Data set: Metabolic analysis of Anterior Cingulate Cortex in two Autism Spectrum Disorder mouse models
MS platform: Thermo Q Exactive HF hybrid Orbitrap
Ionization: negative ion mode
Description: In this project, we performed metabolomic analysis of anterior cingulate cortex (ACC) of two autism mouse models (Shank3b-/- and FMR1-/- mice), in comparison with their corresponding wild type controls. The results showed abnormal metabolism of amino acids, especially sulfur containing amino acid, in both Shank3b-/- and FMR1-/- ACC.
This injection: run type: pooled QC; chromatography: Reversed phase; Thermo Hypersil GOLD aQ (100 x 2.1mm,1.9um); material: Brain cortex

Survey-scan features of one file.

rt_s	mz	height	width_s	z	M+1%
900	740.524	1.1e5	4	-	-
900	576.332	1.1e5	13	-	-
900	749.434	1.0e5	5	1	55
900	548.149	1.0e5	5	-	-
900	611.528	9.9e4	4	-	-
900	501.269	8.7e4	4	-	-
900	522.222	7.4e4	5	-	-
900	753.414	6.8e4	10	1	65
900	691.339	6.1e4	7	-	-
900	586.221	5.5e4	5	-	-
900	523.219	5.5e4	4	-	-
900	588.331	5.4e4	8	-	-
901	739.397	2.3e5	7	-	-
901	634.374	2.0e5	20	1	40
901	585.381	1.4e5	7	1	32
901	783.403	1.2e5	13	1	72
901	775.360	1.1e5	6	1	44
901	507.187	1.1e5	8	-	-
901	675.376	9.9e4	8	-	-
901	758.396	9.7e4	15	-	-
901	761.344	9.4e4	6	-	-
901	827.415	8.1e4	9	1	60
901	826.417	7.9e4	6	-	-
901	585.222	7.7e4	6	-	-
901	821.550	7.2e4	18	-	-
901	797.416	5.6e4	10	-	-
901	751.307	4.0e4	4	-	-
902	669.331	2.5e5	5	1	46
902	759.397	1.9e5	7	1	61
902	663.357	1.7e5	8	-	-
902	725.309	1.7e5	8	1	61
902	531.232	1.7e5	10	1	44
902	877.662	1.6e5	8	-	-
902	782.406	8.0e4	10	-	-
902	736.443	6.6e4	7	-	-
902	853.338	6.6e4	4	-	-
902	760.343	6.2e4	11	-	-
902	753.303	6.1e4	7	-	-
902	752.408	5.3e4	13	-	-
902	586.353	5.2e4	4	-	-
903	682.359	2.2e5	8	1	33
903	609.487	1.7e5	4	1	45
903	688.380	8.9e4	9	-	-
903	753.381	7.8e4	7	-	-
903	508.191	5.9e4	6	-	-
904	720.447	9.3e4	8	-	-
904	659.503	8.8e4	3	-	-
904	588.369	6.0e4	4	-	-
904	548.301	5.3e4	4	-	-
905	828.615	1.8e5	5	-	-
905	878.600	1.3e5	29	-	-
905	730.431	1.2e5	10	1	45
905	790.600	1.1e5	4	-	-
905	639.497	6.9e4	4	-	-
905	643.446	6.3e4	4	-	-
905	812.664	5.6e4	6	-	-
905	621.362	5.1e4	9	-	-
905	545.192	5.0e4	4	-	-
905	820.554	5.0e4	5	-	-
906	637.543	1.1e5	3	-	-
906	722.390	9.9e4	9	-	-
906	762.508	6.1e4	5	-	-
906	783.335	5.5e4	3	-	-
907	652.451	2.0e5	7	1	46
907	651.451	1.3e5	6	-	-
907	871.522	1.1e5	21	-	-
907	721.530	1.0e5	3	-	-
907	677.521	9.6e4	3	-	-
907	1000.794	8.2e4	4	-	-
907	960.640	8.1e4	4	-	-
907	719.504	6.8e4	3	-	-
907	983.686	6.3e4	5	-	-
907	929.622	6.3e4	3	-	-
907	999.633	5.4e4	3	1	91
907	601.462	2.1e5	5	1	35
907	967.607	1.9e5	5	1	85
907	656.400	1.6e5	6	1	66
907	984.687	1.6e5	6	1	59
907	767.484	1.3e5	5	1	54
907	695.440	1.0e5	11	1	59
907	645.497	9.9e4	4	-	-
907	979.681	9.8e4	5	1	74
907	720.532	9.5e4	3	-	-
907	919.490	9.3e4	22	-	-
907	985.616	9.0e4	8	1	82
907	687.544	8.2e4	5	-	-
907	802.490	8.1e4	14	-	-
907	661.474	8.0e4	5	-	-
907	857.694	7.3e4	4	-	-
907	752.373	6.8e4	3	-	-
907	751.376	5.7e4	3	-	-
907	798.419	5.3e4	14	-	-
907	833.520	4.6e4	4	-	-
908	652.385	2.6e5	7	1	28
908	930.496	2.4e5	32	-	-
908	951.699	2.2e5	5	-	-
908	947.651	1.7e5	6	-	-
908	928.484	1.5e5	19	-	-
908	939.743	1.4e5	4	-	-
908	613.523	1.1e5	5	-	-
